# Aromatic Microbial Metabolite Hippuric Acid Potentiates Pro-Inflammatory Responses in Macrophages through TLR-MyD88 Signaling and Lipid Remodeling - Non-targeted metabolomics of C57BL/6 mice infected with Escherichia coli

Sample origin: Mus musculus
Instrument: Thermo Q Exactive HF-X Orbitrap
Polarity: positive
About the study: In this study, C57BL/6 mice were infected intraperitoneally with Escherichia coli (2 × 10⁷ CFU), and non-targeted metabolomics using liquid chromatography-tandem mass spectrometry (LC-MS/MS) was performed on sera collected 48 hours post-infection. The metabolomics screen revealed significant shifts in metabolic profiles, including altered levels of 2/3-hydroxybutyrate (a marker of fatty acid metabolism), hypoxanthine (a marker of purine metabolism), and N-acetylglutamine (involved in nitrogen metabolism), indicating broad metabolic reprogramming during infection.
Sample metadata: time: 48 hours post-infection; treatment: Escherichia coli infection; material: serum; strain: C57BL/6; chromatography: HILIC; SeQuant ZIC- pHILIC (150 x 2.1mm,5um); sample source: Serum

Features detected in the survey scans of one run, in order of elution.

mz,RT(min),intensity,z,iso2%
172.134,19.97,2.6e6,-,-
168.124,19.99,2.2e6,-,-
239.140,20.03,4.3e6,-,-
85.051,20.03,3.7e5,-,-
171.113,20.05,3.1e6,-,-
194.085,20.18,2.4e6,-,-
326.379,20.18,1.2e6,1,-
130.159,20.20,1.7e6,-,-
154.991,20.20,5.5e5,-,-
239.140,20.22,4.6e6,-,-
168.124,20.22,2.7e6,-,-
172.134,20.24,2.4e6,-,-
279.160,20.24,2.2e6,-,-
151.097,20.26,4.4e6,-,-
239.140,20.32,5.1e6,-,-
195.123,20.32,3.6e6,-,-
104.071,20.39,5.8e6,-,-
172.134,20.43,2.4e6,-,-
194.085,20.43,2.0e6,-,-
154.991,20.45,4.5e5,-,-
332.332,20.53,3.9e5,-,-
151.097,20.76,5.9e6,-,-
114.092,20.84,5.4e6,-,-
304.300,20.88,2.6e5,1,-
168.123,21.05,3.8e6,-,-
194.085,21.13,1.9e6,-,-
88.076,21.24,4.0e6,-,-
195.123,21.26,4.9e6,-,-
168.123,21.26,4.2e6,-,-
130.159,21.26,2.0e6,-,-
217.108,21.32,2.3e6,-,-
141.114,21.36,2.3e6,-,-
114.092,21.38,5.6e6,-,-
88.076,21.38,4.4e6,-,-
152.129,21.41,3.2e6,-,-
171.113,21.43,3.7e6,-,-
195.123,21.49,5.2e6,-,-
141.114,21.51,2.9e6,-,-
130.159,21.51,2.2e6,-,-
168.124,21.53,4.6e6,-,-
